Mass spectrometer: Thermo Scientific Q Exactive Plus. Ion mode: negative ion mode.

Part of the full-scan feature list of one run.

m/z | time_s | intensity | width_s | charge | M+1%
169.025 | 910 | 4.6e5 | 8 | - | -
299.259 | 911 | 3.0e5 | 4 | 1 | 19
481.157 | 911 | 1.3e5 | 3 | 1 | 31
89.024 | 912 | 1.8e5 | 3 | - | -
625.516 | 912 | 1.8e5 | 6 | 1 | 38
144.923 | 913 | 1.2e6 | 2 | - | -
169.025 | 913 | 5.7e5 | 4 | - | -
394.332 | 914 | 7.7e5 | 4 | 1 | 26
586.505 | 914 | 5.9e5 | 3 | 1 | 38
355.158 | 914 | 2.3e5 | 4 | 1 | 20
608.526 | 914 | 2.0e5 | 4 | 1 | 38
325.184 | 915 | 9.7e5 | 3 | 1 | 20
116.928 | 915 | 5.9e5 | 3 | - | -
231.932 | 915 | 5.6e5 | 4 | - | -
509.288 | 915 | 4.9e5 | 4 | 1 | 26
116.921 | 915 | 3.1e5 | 6 | 1 | 7
293.179 | 915 | 2.4e5 | 4 | 1 | 13
339.200 | 915 | 2.2e5 | 3 | 1 | 17
101.934 | 915 | 2.1e5 | 5 | 1 | 5
265.148 | 915 | 1.8e5 | 4 | 1 | 12
145.924 | 915 | 1.6e5 | 6 | 1 | 10
113.926 | 915 | 1.4e5 | 6 | - | -
483.273 | 915 | 1.3e5 | 4 | 1 | 25
187.942 | 915 | 1.2e5 | 4 | - | -
128.035 | 915 | 1.2e5 | 4 | 1 | 5
465.304 | 915 | 1.1e5 | 3 | 1 | 34
311.169 | 915 | 1.1e5 | 3 | 1 | 14
616.515 | 915 | 2.4e5 | 4 | 1 | 39
481.157 | 915 | 2.4e5 | 3 | 1 | 35
134.895 | 915 | 1.5e5 | 10 | - | -
101.981 | 917 | 1.6e5 | 1 | - | -
132.868 | 917 | 1.1e5 | 6 | - | -
84.991 | 917 | 2.8e5 | 5 | - | -
625.516 | 917 | 1.2e5 | 4 | 1 | 42
106.041 | 918 | 6.6e5 | 1 | - | -
124.001 | 918 | 4.0e5 | 3 | 1 | 3
101.981 | 918 | 2.2e5 | 3 | - | -
191.007 | 918 | 2.1e5 | 3 | 1 | 7
231.932 | 921 | 3.6e5 | 4 | - | -
99.926 | 921 | 1.6e5 | 9 | - | -
101.934 | 921 | 1.6e5 | 9 | - | -
388.253 | 921 | 1.3e5 | 3 | 1 | 22
293.179 | 921 | 1.1e5 | 3 | 1 | 13
459.348 | 921 | 3.0e5 | 3 | 1 | 29
608.526 | 921 | 2.3e5 | 3 | 1 | 39
467.278 | 921 | 2.1e5 | 3 | 1 | 26
653.301 | 921 | 1.7e5 | 7 | 1 | 39
381.174 | 921 | 1.5e5 | 3 | 1 | 26
265.148 | 921 | 1.3e5 | 3 | 1 | 12
281.248 | 921 | 1.2e5 | 3 | 1 | 18
106.041 | 922 | 7.7e5 | 3 | - | -
327.254 | 922 | 3.6e5 | 2 | 1 | 21
145.052 | 922 | 2.6e5 | 2 | - | -
107.036 | 922 | 2.3e5 | 3 | - | -
131.036 | 922 | 1.8e5 | 2 | - | -
90.010 | 922 | 1.4e5 | 2 | - | -
107.044 | 922 | 1.3e5 | 3 | - | -
83.025 | 922 | 1.1e5 | 2 | - | -
124.001 | 923 | 3.1e5 | 3 | - | -
101.981 | 923 | 1.6e5 | 3 | - | -
191.007 | 923 | 1.5e5 | 3 | - | -
183.934 | 924 | 2.3e5 | 14 | - | -
625.516 | 924 | 1.1e5 | 7 | - | -
106.041 | 925 | 7.1e5 | 3 | - | -
116.928 | 925 | 2.1e5 | 4 | - | -
381.174 | 925 | 1.2e5 | 3 | 1 | 24
100.934 | 926 | 1.0e6 | 4 | - | -
145.052 | 927 | 1.2e5 | 2 | 1 | 5
131.036 | 927 | 1.1e5 | 2 | - | -
101.981 | 928 | 1.5e5 | 4 | - | -
337.205 | 929 | 1.1e5 | 7 | 1 | 18
124.001 | 930 | 4.1e5 | 11 | - | -
101.981 | 931 | 1.1e5 | 8 | - | -
106.041 | 931 | 9.6e5 | 2 | - | -
145.052 | 934 | 1.5e5 | 2 | - | -
131.036 | 934 | 1.3e5 | 2 | - | -
107.044 | 934 | 1.2e5 | 3 | - | -
107.036 | 934 | 1.2e5 | 2 | - | -
89.024 | 934 | 1.2e5 | 14 | - | -
90.010 | 936 | 1.2e5 | 2 | - | -
653.511 | 937 | 1.8e5 | 6 | 1 | 41
457.226 | 938 | 1.6e5 | 2 | 1 | 28
124.001 | 939 | 2.4e5 | 3 | - | -
90.010 | 939 | 1.7e5 | 2 | - | -
145.052 | 939 | 1.3e5 | 2 | - | -
107.036 | 939 | 1.2e5 | 2 | - | -
124.001 | 942 | 2.6e5 | 2 | - | -
90.010 | 942 | 1.5e5 | 2 | - | -
131.036 | 942 | 1.2e5 | 2 | - | -
124.002 | 943 | 2.7e5 | 3 | - | -
106.041 | 947 | 1.0e6 | 3 | - | -
124.001 | 947 | 2.2e5 | 4 | - | -
144.923 | 949 | 2.9e5 | 5 | - | -
124.001 | 949 | 2.2e5 | 3 | - | -
90.010 | 950 | 1.3e5 | 2 | - | -
145.052 | 950 | 1.1e5 | 2 | 1 | 7
131.036 | 950 | 1.0e5 | 2 | - | -
600.521 | 952 | 1.6e5 | 9 | - | -
196.036 | 952 | 2.0e5 | 7 | 1 | 7
144.923 | 953 | 6.1e5 | 4 | 1 | 1
639.531 | 953 | 6.0e5 | 3 | 1 | 41
183.934 | 953 | 4.0e5 | 4 | 1 | 2
84.991 | 953 | 2.1e5 | 5 | - | -
117.019 | 953 | 1.6e5 | 4 | 1 | 4
116.928 | 953 | 1.5e5 | 4 | - | -
481.364 | 953 | 1.5e5 | 2 | 1 | 28
99.926 | 953 | 1.1e5 | 4 | - | -
124.001 | 954 | 5.8e5 | 3 | 1 | 3
191.007 | 954 | 2.7e5 | 4 | 1 | 6
142.967 | 954 | 1.7e5 | 4 | 1 | 5
251.948 | 954 | 1.1e5 | 4 | - | -
106.041 | 957 | 7.0e5 | 2 | - | -
90.010 | 961 | 1.6e5 | 3 | - | -
124.001 | 961 | 3.0e5 | 3 | - | -
131.036 | 961 | 1.7e5 | 3 | - | -
145.052 | 961 | 1.5e5 | 3 | 1 | 8
84.991 | 961 | 1.1e5 | 3 | - | -
90.010 | 963 | 2.1e5 | 3 | - | -
106.041 | 964 | 4.5e5 | 2 | - | -
327.290 | 964 | 2.2e5 | 3 | 1 | 21
353.306 | 964 | 1.7e5 | 3 | 1 | 21
525.325 | 964 | 1.5e5 | 4 | 1 | 29
101.934 | 964 | 1.1e5 | 7 | 1 | 6
144.923 | 965 | 8.4e5 | 7 | 1 | 1
339.200 | 965 | 2.1e5 | 3 | 1 | 19
231.932 | 965 | 1.9e5 | 4 | - | -
116.921 | 965 | 1.8e5 | 5 | 1 | 8
265.148 | 965 | 1.4e5 | 4 | 1 | 11
383.189 | 965 | 1.3e5 | 4 | 1 | 22
467.278 | 965 | 1.0e5 | 4 | 1 | 23
100.933 | 965 | 1.0e6 | 7 | - | -
600.521 | 966 | 4.4e5 | 4 | 1 | 39
591.390 | 966 | 6.6e5 | 3 | 1 | 36
183.934 | 967 | 1.8e5 | 5 | 1 | 3
90.010 | 968 | 3.1e5 | 2 | - | -
639.531 | 968 | 2.7e5 | 6 | 1 | 40
131.036 | 968 | 2.6e5 | 2 | - | -
145.052 | 968 | 2.1e5 | 2 | - | -
116.025 | 968 | 1.5e5 | 2 | - | -
107.036 | 968 | 1.4e5 | 2 | - | -
130.041 | 968 | 1.2e5 | 3 | - | -
107.044 | 968 | 1.2e5 | 2 | - | -
124.001 | 972 | 3.2e5 | 5 | - | -
196.036 | 972 | 2.2e5 | 7 | 1 | 9
106.041 | 973 | 7.6e5 | 2 | - | -
124.001 | 974 | 3.1e5 | 4 | - | -
84.991 | 974 | 1.3e5 | 6 | - | -
112.985 | 975 | 1.1e6 | 16 | - | -
619.421 | 978 | 2.1e5 | 4 | 1 | 38
658.432 | 978 | 1.3e5 | 4 | 1 | 42
106.041 | 978 | 7.7e5 | 2 | - | -
485.282 | 980 | 5.4e5 | 15 | - | -
90.010 | 981 | 1.6e5 | 2 | 1 | 3
131.036 | 981 | 1.3e5 | 2 | 1 | 4
145.052 | 981 | 1.3e5 | 2 | 1 | 7
116.025 | 981 | 1.2e5 | 2 | 1 | 6
486.286 | 983 | 1.7e5 | 15 | 1 | 17
584.526 | 984 | 2.9e5 | 8 | 1 | 38
624.540 | 984 | 1.5e5 | 8 | 1 | 23
124.001 | 985 | 2.8e5 | 10 | - | -
84.991 | 985 | 1.2e5 | 6 | - | -
106.041 | 986 | 5.0e5 | 2 | - | -
623.536 | 986 | 3.8e5 | 8 | - | -
144.923 | 988 | 3.3e5 | 6 | - | -
639.531 | 988 | 1.6e5 | 8 | 1 | 36
90.010 | 988 | 1.3e5 | 3 | - | -
131.036 | 988 | 1.1e5 | 2 | - | -
84.991 | 991 | 1.6e5 | 8 | - | -
142.967 | 991 | 1.3e5 | 12 | - | -
196.036 | 992 | 3.0e5 | 4 | 1 | 8
90.010 | 992 | 2.7e5 | 2 | - | -
131.036 | 992 | 1.9e5 | 2 | 1 | 6
116.025 | 992 | 1.5e5 | 2 | 1 | 8
141.021 | 992 | 1.0e5 | 2 | - | -
145.052 | 993 | 1.4e5 | 2 | 1 | 7
84.991 | 996 | 1.9e5 | 3 | 1 | 1
116.928 | 996 | 1.6e5 | 5 | - | -
99.926 | 996 | 1.2e5 | 8 | - | -
251.948 | 996 | 1.1e5 | 5 | - | -
100.933 | 997 | 9.3e5 | 5 | - | -
144.923 | 997 | 7.2e5 | 5 | - | -
124.001 | 997 | 6.9e5 | 4 | - | -
528.264 | 997 | 5.0e5 | 3 | 1 | 38
183.934 | 997 | 4.3e5 | 4 | 1 | 3
142.967 | 997 | 2.7e5 | 4 | 1 | 4
84.991 | 997 | 2.6e5 | 5 | 1 | 1
116.921 | 997 | 1.4e5 | 23 | - | -
117.019 | 997 | 1.4e5 | 4 | 1 | 6
106.041 | 998 | 3.5e5 | 1 | - | -
443.247 | 1001 | 1.2e5 | 3 | 1 | 32
90.010 | 1001 | 1.3e5 | 2 | - | -
106.041 | 1004 | 9.7e5 | 2 | 1 | 5
144.923 | 1004 | 3.9e5 | 2 | - | -
106.041 | 1007 | 7.1e5 | 2 | - | -
90.010 | 1010 | 1.2e5 | 1 | - | -
145.052 | 1010 | 1.1e5 | 2 | - | -
131.036 | 1010 | 1.1e5 | 2 | - | -
106.041 | 1012 | 6.4e5 | 2 | - | -
124.001 | 1013 | 4.7e5 | 14 | - | -
144.923 | 1013 | 4.3e5 | 11 | - | -
